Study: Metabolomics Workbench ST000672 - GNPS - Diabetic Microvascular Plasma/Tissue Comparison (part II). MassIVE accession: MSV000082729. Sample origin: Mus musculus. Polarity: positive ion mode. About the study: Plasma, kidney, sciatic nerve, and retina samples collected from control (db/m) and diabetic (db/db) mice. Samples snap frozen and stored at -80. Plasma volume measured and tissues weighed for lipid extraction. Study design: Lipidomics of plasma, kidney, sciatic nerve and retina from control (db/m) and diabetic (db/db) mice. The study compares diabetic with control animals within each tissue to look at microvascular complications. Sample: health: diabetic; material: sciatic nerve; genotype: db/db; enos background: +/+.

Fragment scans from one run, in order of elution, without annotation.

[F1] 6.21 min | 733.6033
184.073 100
185.075 43
731.215 14
125.000 10
86.098 4
184.961 4
497.343 3
550.491 2
166.062 2
496.336 2

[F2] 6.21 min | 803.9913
184.072 100
618.548 47
783.578 31
587.537 28
784.565 20
520.301 15
623.617 12
782.550 11
782.579 10
413.266 10

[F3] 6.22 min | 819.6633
732.549 100
184.073 16
657.557 2
639.552 2
761.578 2
801.610 2
634.574 2
806.568 1

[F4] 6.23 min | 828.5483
828.544 100
769.471 14
645.483 13
741.472 10
810.674 5
459.216 3
643.557 2
648.626 2
184.072 2
623.503 1

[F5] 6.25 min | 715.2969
697.574 100
600.497 73
574.482 38
264.274 36
697.536 14
516.502 13
534.511 12
282.290 12
535.518 11
697.617 9

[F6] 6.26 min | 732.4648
184.073 100
730.214 18
125.000 12
184.962 6
184.857 6
496.337 6
185.168 5
86.098 5
185.066 4
476.312 3

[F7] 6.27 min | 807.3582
184.074 100
185.077 26
804.992 11
125.001 4

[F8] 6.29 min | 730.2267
184.073 100
308.294 21
185.075 12
712.581 9
589.515 4
728.259 4
604.541 4
339.283 4
125.000 3
708.570 3

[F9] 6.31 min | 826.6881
646.613 100
641.550 98
826.681 90
808.664 84
664.619 71
184.074 38
627.525 26
623.492 21
547.525 17
768.564 16

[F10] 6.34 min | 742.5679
601.512 100
627.532 22
600.503 7
184.073 6
599.501 5
725.508 5
341.304 3
314.276 3
313.272 2
315.279 1

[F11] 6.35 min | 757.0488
184.073 100
738.581 76
576.521 38
754.531 38
558.523 29
732.543 21
739.581 18
755.546 17
733.540 16
755.520 14

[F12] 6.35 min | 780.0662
721.476 100
758.565 84
597.483 78
759.568 77
184.073 51
760.575 30
575.501 18
721.555 14
605.554 9
146.983 8

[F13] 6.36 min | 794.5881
653.534 100
609.561 57
607.555 33
776.597 26
605.548 21
184.073 21
651.518 19
608.556 18
652.526 15
614.551 10

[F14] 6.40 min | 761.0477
184.074 100
185.076 28
186.078 12
125.000 5
758.148 3
758.569 2
86.098 2

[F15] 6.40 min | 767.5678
626.520 100
625.517 12
339.289 4
758.566 4
340.293 4
759.570 4
184.073 2
624.524 1

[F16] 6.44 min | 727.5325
586.522 100
547.523 98
709.580 47
264.269 37
340.291 33
341.296 28
265.272 28
565.535 27
339.286 24
388.251 18

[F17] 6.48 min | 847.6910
760.574 100
746.567 67
184.072 57
662.611 27
759.567 17
787.477 13
808.564 10
748.522 9
685.661 8
789.616 7

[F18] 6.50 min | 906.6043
906.603 100
808.662 65
603.531 44
826.669 21
646.607 16
628.598 15
888.594 10
822.560 9
870.582 5
264.267 5

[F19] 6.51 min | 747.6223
184.072 100
550.489 69
185.075 34
313.273 24
729.594 22
314.277 21
568.499 21
311.258 19
312.261 17
549.486 16

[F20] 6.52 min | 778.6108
637.518 100
760.603 13
720.554 7
598.554 7
184.073 6
605.556 3
264.270 3
580.540 1
593.544 1
354.278 1

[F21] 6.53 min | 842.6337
784.583 100
657.580 76
184.073 11
701.550 8
743.537 1

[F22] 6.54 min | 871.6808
784.578 100
871.689 40
184.073 12
686.602 7
758.583 2
685.586 2
731.596 2
684.608 1
854.636 1
657.592 1

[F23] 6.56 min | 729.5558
711.596 100
549.541 41
264.269 20
265.272 17
531.533 11
548.540 8
567.551 8
184.074 5
282.279 3
519.529 2

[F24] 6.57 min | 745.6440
727.588 100
565.536 37
547.526 33
264.268 13
265.272 10
564.532 8
535.525 7
546.524 7
604.527 7
184.073 5

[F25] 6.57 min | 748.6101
385.271 100
364.259 76
607.505 48
508.280 14
730.512 9
266.283 8
184.072 8
279.267 8
438.296 4
746.136 3

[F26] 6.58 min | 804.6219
619.563 100
746.566 57
605.544 24
184.073 13
663.533 7
786.624 4
689.635 2
624.561 1
352.288 1
642.566 1

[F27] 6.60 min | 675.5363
312.261 100
311.258 97
534.494 78
364.261 54
365.264 51
285.242 49
286.245 41
391.280 32
390.276 28
657.503 10

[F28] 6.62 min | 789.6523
604.536 100
731.600 80
184.072 39
772.608 13
754.607 10
603.535 10
592.551 4
185.077 4
574.547 3
589.549 3

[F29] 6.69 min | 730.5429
712.598 100
589.517 57
550.545 29
265.271 18
264.268 16
549.544 12
532.530 10
548.539 6
266.276 5
568.559 5

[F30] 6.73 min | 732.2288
184.073 100
714.604 16
713.603 9
185.076 8
591.526 8
265.272 4
551.549 3
590.521 3
266.276 2
264.265 2

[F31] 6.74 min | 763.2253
184.073 100
185.076 35
186.077 20
124.999 4
761.154 3
187.080 2
86.097 2

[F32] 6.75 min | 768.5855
768.579 100
627.531 42
760.581 22
184.073 19
504.341 1
339.287 1

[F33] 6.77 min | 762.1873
184.073 100
185.076 26
125.000 6
186.078 4
759.149 3
86.098 3
760.157 2

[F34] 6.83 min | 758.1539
184.073 100
740.601 79
578.548 27
560.539 23
264.269 10
739.614 5
548.542 4
596.563 3
756.141 3
185.075 3

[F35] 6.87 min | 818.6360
633.579 100
760.582 40
677.547 13
184.073 6
352.284 1

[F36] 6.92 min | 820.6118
820.608 100
679.557 31
635.585 28
762.588 15
184.073 12
634.583 5
633.579 3
651.532 2
678.553 2
761.586 2

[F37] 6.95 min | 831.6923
831.688 100
603.530 23
744.553 18
184.073 17
467.358 4
813.682 3
651.646 3
669.661 2
646.585 1
633.634 1

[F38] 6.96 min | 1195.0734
1183.717 100
1184.049 35
1120.691 30
1121.025 15
1189.390 11
1183.377 9
289.151 7
1173.763 6
1139.695 6
1087.671 6

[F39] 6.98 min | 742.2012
724.606 100
562.553 42
264.266 20
544.545 12
627.530 9
601.518 7
278.283 5
580.563 5
546.556 3
282.277 2

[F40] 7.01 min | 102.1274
102.129 100
60.048 77
60.084 31
58.069 2
84.083 1

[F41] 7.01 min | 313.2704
313.275 100
149.023 15
91.057 14
257.250 5
205.084 4
57.073 4
71.089 2
85.104 2
239.072 1
81.075 1

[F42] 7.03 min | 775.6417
578.521 100
184.074 71
313.274 35
339.290 34
596.532 31
340.293 31
314.278 26
577.517 22
185.077 14
757.623 9

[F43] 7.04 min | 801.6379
801.637 100
783.649 19
604.534 14
184.074 11
639.612 11
621.594 9
784.628 9
339.289 9
766.615 8
741.489 7

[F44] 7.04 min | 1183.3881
1183.383 100
1120.352 35
1120.690 20
1177.713 10
1173.256 10
937.112 9
1087.332 8
1050.185 8
289.151 7
993.648 7

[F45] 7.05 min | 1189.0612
1183.381 100
1183.716 59
1120.354 31
1120.691 21
1189.061 14
1177.706 9
1173.259 7
289.152 6
937.109 6
1087.335 6

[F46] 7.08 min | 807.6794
789.639 100
627.586 40
609.576 12
262.252 9
264.267 8
626.583 7
645.595 6
263.255 5
265.271 4
184.073 4

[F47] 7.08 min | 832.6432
774.596 100
184.073 22
814.656 5
649.517 4
647.593 3
652.604 3
773.506 3
745.564 3
670.607 2
604.535 1

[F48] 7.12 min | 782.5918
620.594 100
602.586 70
641.547 38
764.636 36
184.073 26
723.489 20
599.496 9
264.268 9
339.290 6
577.519 5

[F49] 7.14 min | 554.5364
536.529 100
265.272 38
554.543 21
264.269 20
266.275 18
518.516 7
283.281 3
282.284 3
253.272 3
506.529 2

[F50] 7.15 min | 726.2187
339.289 100
388.258 52
585.523 46
335.256 26
337.273 18
392.291 12
390.278 12
462.286 8
683.492 7
307.301 6

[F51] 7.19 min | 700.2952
311.258 100
559.505 49
392.282 31
390.271 29
339.280 28
337.280 17
313.276 17
388.264 11
362.237 7
355.066 7

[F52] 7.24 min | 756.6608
738.621 100
576.570 45
264.269 29
558.560 13
594.581 7
587.536 5
282.279 3
252.269 2
560.575 2
546.559 2

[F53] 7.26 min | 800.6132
800.623 100
782.638 56
603.532 21
620.585 19
341.305 14
602.574 14
184.073 11
337.274 10
638.604 8
621.543 6

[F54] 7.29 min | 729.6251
390.275 100
588.541 98
391.279 98
339.288 98
340.292 96
711.550 19
463.301 19
462.297 15
587.538 12
292.300 9

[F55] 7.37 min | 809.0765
790.652 100
628.599 48
264.268 24
610.585 17
262.252 7
646.611 5
788.617 4
791.658 3
612.603 2
282.280 2

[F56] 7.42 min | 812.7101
184.073 100
794.650 61
185.075 26
632.595 18
614.584 15
810.069 7
264.267 6
124.999 5
602.584 3
650.605 2

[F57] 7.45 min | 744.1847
603.533 100
184.073 40
340.295 7
339.287 7
629.543 6
341.300 3
406.296 3
405.306 3
575.534 3
404.288 3

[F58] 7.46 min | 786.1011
184.073 100
605.600 11
767.643 10
623.614 8
768.620 6
768.647 5
588.573 4
124.999 3
606.576 3
604.587 2

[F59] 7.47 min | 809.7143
791.655 100
629.604 54
611.594 20
264.269 12
628.602 12
647.615 9
265.272 9
262.253 9
263.257 6
610.591 4

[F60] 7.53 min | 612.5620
577.509 100
314.277 26
338.277 22
339.281 21
313.272 18
315.281 15
337.273 10
340.294 8
595.521 7
312.262 7

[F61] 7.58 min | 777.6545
580.537 100
184.073 46
313.275 29
341.306 26
579.533 23
342.308 21
598.552 21
314.276 19
386.276 10
185.077 10

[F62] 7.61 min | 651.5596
574.485 100
633.604 98
380.280 97
353.268 76
379.289 69
354.277 49
633.637 37
379.305 28
634.504 28
59.066 23

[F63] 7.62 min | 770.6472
752.636 100
184.073 53
590.584 41
264.268 20
572.575 11
608.598 6
250.252 5
629.546 3
504.347 2
574.588 2

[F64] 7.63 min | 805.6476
184.074 100
747.610 71
787.662 65
386.275 40
385.274 39
625.617 26
664.575 25
608.565 25
643.630 22
420.322 22

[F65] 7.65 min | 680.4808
663.449 100
607.386 32
551.325 27
495.264 22
680.479 11
439.204 4
383.144 2

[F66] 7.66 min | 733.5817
733.579 100
340.292 19
341.295 18
592.563 12
394.297 11
339.288 10
393.295 9
342.298 8
392.290 5
395.299 4

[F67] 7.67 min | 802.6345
784.653 100
622.602 38
604.592 31
621.599 12
603.588 12
264.269 10
265.272 10
184.073 7
640.617 7
620.597 6

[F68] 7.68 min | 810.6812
792.666 100
810.672 70
630.615 62
648.625 28
264.269 23
612.605 15
282.279 3
614.619 3
600.607 3
629.602 2

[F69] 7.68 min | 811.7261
793.670 100
631.619 52
184.073 36
649.629 22
264.269 15
613.609 13
265.272 10
630.615 9
648.622 4
615.625 2

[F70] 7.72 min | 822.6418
822.652 100
804.668 78
642.615 32
624.606 10
264.267 8
262.253 6
660.627 5
184.072 5
612.604 2
626.626 2

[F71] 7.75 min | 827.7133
809.666 100
647.615 35
629.603 30
792.667 10
264.268 8
810.672 8
646.611 6
617.604 5
628.601 5
265.271 5

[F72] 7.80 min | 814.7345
184.072 100
185.075 37
796.672 36
812.082 14
125.000 9
184.961 5
634.614 4
652.619 3
86.097 3
184.856 2

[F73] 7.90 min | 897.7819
897.779 100
792.671 46
810.679 28
630.618 14
839.695 13
712.632 9
796.666 6
264.269 4
184.073 4
612.607 4

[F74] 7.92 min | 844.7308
659.593 100
184.073 91
809.665 32
786.602 21
827.678 20
185.076 13
624.624 9
647.616 9
826.690 7
629.606 5

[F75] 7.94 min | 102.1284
102.129 100
60.048 78
60.084 27
58.068 4
74.098 3
57.075 1

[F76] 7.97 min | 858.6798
858.679 100
673.608 12
823.684 11
841.697 9
800.644 7
184.073 7
813.690 6
659.596 5
651.638 4
696.670 2

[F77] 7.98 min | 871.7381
871.745 100
813.680 70
184.073 11
854.703 9
692.652 8
651.642 7
686.609 5
633.634 3
650.642 3
674.642 3

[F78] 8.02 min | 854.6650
854.662 100
836.691 22
674.644 13
692.653 13
184.073 9
656.633 6
795.529 5
264.267 1
644.630 1
292.301 1

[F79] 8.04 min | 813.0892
650.642 100
632.632 80
184.073 13
794.676 11
284.295 6
614.620 4
651.643 3
266.284 2
633.637 2
264.268 2

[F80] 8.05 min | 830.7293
812.686 100
668.648 79
650.636 71
632.626 31
649.630 19
813.697 15
667.638 15
633.576 12
651.647 10
631.617 10

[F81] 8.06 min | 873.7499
815.698 100
688.630 62
184.074 22
687.622 7
814.650 2
810.673 2
856.701 2
694.665 2
870.941 1
185.073 1

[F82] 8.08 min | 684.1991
684.198 100
429.088 22
341.019 16
355.071 8
221.085 3
281.053 3
400.990 2
207.030 2
266.999 2
147.065 1

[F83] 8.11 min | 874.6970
816.645 100
689.642 45
184.073 10

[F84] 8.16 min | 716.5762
716.575 100
597.487 19
419.316 15
421.333 14
339.290 12
575.539 7
699.550 6
378.281 4
280.263 3
575.506 3

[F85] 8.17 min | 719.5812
719.579 100
578.517 21
604.533 18
184.072 12
59.062 5
185.080 4
577.519 2
702.516 1
283.286 1
659.488 1

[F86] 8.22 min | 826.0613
807.685 100
645.632 38
685.611 14
627.624 13
262.251 13
263.257 10
808.684 4
630.626 4
663.647 4
644.631 4

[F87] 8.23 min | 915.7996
915.790 100
816.645 26
857.684 14
795.686 12
184.071 12
810.685 10
842.660 9
855.602 9
796.692 8
813.681 7

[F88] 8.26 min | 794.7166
264.268 100
614.620 80
632.630 42
616.635 24
282.278 13
252.268 12
602.621 11
792.146 8
368.388 7
444.331 4

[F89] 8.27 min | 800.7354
638.641 100
620.630 62
659.593 17
782.652 9
602.601 5
284.294 4
184.073 4
354.371 2
266.284 2
302.304 2

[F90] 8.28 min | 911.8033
794.683 100
911.795 51
812.694 48
632.630 39
264.268 12
614.623 10
493.375 7
650.640 5
492.371 5
851.647 4

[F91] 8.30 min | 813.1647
794.680 100
632.629 84
264.268 47
614.620 33
795.683 17
650.641 12
282.279 8
633.636 7
616.635 7
602.621 6

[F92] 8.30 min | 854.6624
854.672 100
836.691 63
674.636 24
656.630 19
184.073 8
290.282 4
644.632 3
692.656 3
262.250 2
632.633 2

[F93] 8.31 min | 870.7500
794.682 100
632.631 42
184.073 34
812.692 27
264.269 12
614.619 10
59.064 8
185.077 8
867.952 7
650.640 6

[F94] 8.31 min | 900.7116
842.656 100
795.686 95
813.693 56
900.707 30
633.631 25
794.680 13
184.074 10
632.629 9
812.690 8
264.267 6

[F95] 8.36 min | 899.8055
899.794 100
841.706 53
794.679 45
812.698 20
632.629 13
184.073 9
714.637 6
264.269 6
614.616 5
839.680 5

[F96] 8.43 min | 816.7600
184.073 100
654.664 70
636.653 38
185.075 35
653.661 24
798.691 21
635.650 15
814.093 11
652.658 9
125.000 8

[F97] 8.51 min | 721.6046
721.599 100
606.550 58
59.063 10
184.073 6
580.534 3
704.550 2
424.338 2
185.076 2
605.540 1
422.331 1

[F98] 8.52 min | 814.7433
652.658 100
634.647 61
184.073 20
796.685 8
284.295 4
616.637 3
185.076 3
368.388 3
266.284 2
302.305 2

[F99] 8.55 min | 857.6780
857.679 100
839.713 18
184.073 12
677.661 6
659.650 5
185.076 2
695.670 1
676.662 1
844.672 1
292.300 1

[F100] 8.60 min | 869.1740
866.656 100
844.674 93
867.659 88
845.678 77
184.073 75
869.169 74
809.586 16
833.595 11
685.592 10
709.606 9

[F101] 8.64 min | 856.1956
844.673 100
845.677 89
184.073 38
838.707 32
807.580 15
808.586 10
658.646 10
676.655 10
683.593 9
684.594 7

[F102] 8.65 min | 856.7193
838.707 100
184.073 60
676.656 36
658.646 33
845.677 25
844.677 13
846.680 12
264.267 11
646.645 6
715.648 4

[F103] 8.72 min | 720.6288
601.517 100
421.331 82
423.346 71
605.547 17
703.585 12
263.239 4
265.253 2
685.574 2
184.073 1
718.302 1

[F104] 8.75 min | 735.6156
184.073 100
718.538 65
282.280 63
339.290 52
185.077 17
59.063 7
610.270 5
700.530 4
733.236 4

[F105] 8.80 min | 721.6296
602.518 100
422.332 53
424.348 48
423.343 35
421.329 33
601.515 14
606.548 11
704.588 11
263.236 3
264.237 2

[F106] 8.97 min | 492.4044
102.129 100
492.401 46
475.299 23
363.172 19
419.237 17
307.108 7
419.320 4
462.311 4
441.843 4
462.369 3

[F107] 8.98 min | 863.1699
863.170 100
858.691 84
859.695 65
844.677 63
845.678 56
184.073 54
827.708 47
575.502 36
589.486 20
573.483 14

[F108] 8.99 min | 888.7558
853.721 100
888.747 93
691.645 24
573.485 14
599.501 13
575.499 11
601.518 10
571.468 9
597.485 9
871.736 8

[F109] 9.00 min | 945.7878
858.690 100
945.789 10
844.677 8
184.073 7
872.706 4
887.713 2
910.752 1
886.638 1

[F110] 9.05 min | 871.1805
184.073 100
871.178 8
868.685 6
124.999 4
846.688 4
847.672 2
185.077 2

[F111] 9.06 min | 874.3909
184.073 100
185.076 25
186.078 6
871.914 6
689.640 6
125.000 4
872.706 4
870.920 3

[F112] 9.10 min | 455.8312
321.210 100
455.830 37
407.318 16
163.015 2
124.999 2
86.096 1
162.946 1
320.201 1
339.221 1

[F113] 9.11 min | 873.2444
184.073 100
125.000 5
869.918 5
608.462 2
86.098 2
185.075 1

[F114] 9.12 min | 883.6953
872.705 100
883.693 27
835.612 11
184.072 10
711.619 8
873.708 6
689.641 2
504.345 2

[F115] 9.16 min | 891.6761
891.680 100
856.742 57
602.520 17
576.503 16
574.487 15
874.753 13
600.504 8
601.517 8
575.502 7
590.451 7

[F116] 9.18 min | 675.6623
640.626 100
360.352 26
675.663 10
658.635 3

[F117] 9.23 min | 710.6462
605.548 100
409.330 90
411.346 65
437.362 9
577.516 9
591.532 4
265.252 3
423.346 3
693.600 2
708.358 1

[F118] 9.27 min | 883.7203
872.708 100
835.615 13
184.073 10
711.620 8
873.709 8
576.506 2
552.506 2
689.641 2
592.500 2
504.343 2
